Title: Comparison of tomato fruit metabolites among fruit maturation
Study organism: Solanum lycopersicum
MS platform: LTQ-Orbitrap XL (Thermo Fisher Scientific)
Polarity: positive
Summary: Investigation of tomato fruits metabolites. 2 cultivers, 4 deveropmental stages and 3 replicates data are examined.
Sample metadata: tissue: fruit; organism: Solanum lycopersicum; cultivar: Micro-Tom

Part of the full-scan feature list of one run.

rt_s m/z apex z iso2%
495 348.165 9.0e4 - -
495 396.014 5.4e4 - -
495 427.055 5.3e4 - -
496 279.137 7.1e4 - -
496 331.139 6.6e4 - -
496 183.065 6.0e4 - -
496 149.074 4.4e4 - -
498 103.112 3.6e5 - -
498 327.437 5.8e4 - -
498 447.163 5.1e4 - -
498 186.956 4.9e4 - -
498 314.280 4.8e4 - -
499 195.088 3.7e5 - -
501 327.432 4.4e4 - -
503 372.213 6.0e4 - -
503 332.134 5.0e4 - -
503 384.150 4.1e4 - -
507 466.192 8.4e4 1 -
507 377.108 5.4e4 - -
509 257.649 1.3e5 2 -
509 446.148 1.1e5 1 -
509 282.155 6.7e4 - -
509 351.312 4.6e4 - -
510 386.202 9.9e4 - -
510 167.646 7.8e4 - -
510 678.281 4.8e4 - -
512 176.160 1.1e5 2 -
512 365.084 4.0e4 - -
514 235.176 6.8e4 - -
515 360.129 2.2e5 1 -
515 312.165 5.1e4 - -
517 163.039 3.7e5 1 -
517 181.050 1.1e5 - -
517 370.171 7.4e4 - -
519 464.176 3.0e5 1 -
519 199.096 2.1e5 1 -
519 378.176 1.5e5 1 -
521 227.091 1.2e5 1 -
521 238.071 5.3e4 - -
521 389.144 5.3e4 - -
522 424.218 8.9e4 - -
522 209.081 4.0e4 - -
524 325.113 7.7e4 - -
524 730.349 5.2e4 1 -
526 345.118 1.7e5 1 -
526 271.118 8.1e4 - -
526 405.175 5.8e4 - -
526 200.092 4.9e4 - -
527 183.065 1.1e5 - -
527 399.037 1.1e5 - -
527 706.255 8.3e4 1 -
527 524.234 6.8e4 - -
527 225.112 6.3e4 - -
527 794.308 6.3e4 1 -
527 367.100 4.6e4 - -
527 249.076 4.6e4 - -
529 398.029 7.5e4 - -
529 362.151 5.2e4 - -
529 422.202 4.4e4 - -
531 187.181 7.4e4 - -
532 342.176 3.4e5 1 -
532 338.181 2.9e5 1 -
532 325.149 1.6e5 1 -
532 163.097 1.1e5 - -
532 159.102 9.1e4 - -
532 514.213 4.9e4 - -
532 806.344 4.0e4 - -
534 141.091 1.0e5 - -
534 321.154 8.3e4 - -
534 327.456 4.1e4 - -
536 326.181 9.9e4 1 -
536 490.265 5.7e4 - -
536 235.177 5.6e4 - -
536 147.102 4.7e4 - -
536 199.133 4.2e4 - -
538 199.135 5.1e4 - -
538 308.195 4.9e4 - -
538 467.189 4.6e4 - -
540 499.202 2.1e5 1 -
540 281.159 1.9e5 1 -
540 516.229 1.1e5 1 -
540 906.433 8.9e4 1 -
540 298.186 8.7e4 1 -
540 337.149 8.3e4 - -
540 247.133 8.3e4 - -
540 499.126 7.6e4 1 -
540 175.097 7.2e4 - -
540 498.118 6.5e4 - -
540 402.143 4.4e4 - -
542 360.165 1.7e5 1 -
542 163.075 1.6e5 - -
542 469.165 4.6e4 - -
542 443.212 4.4e4 - -
543 199.140 5.1e4 - -
545 788.334 5.0e4 - -
545 446.111 4.3e4 - -
547 334.222 4.9e4 - -
548 718.201 7.0e4 1 -
548 538.213 4.0e4 - -
550 309.097 1.3e5 - -
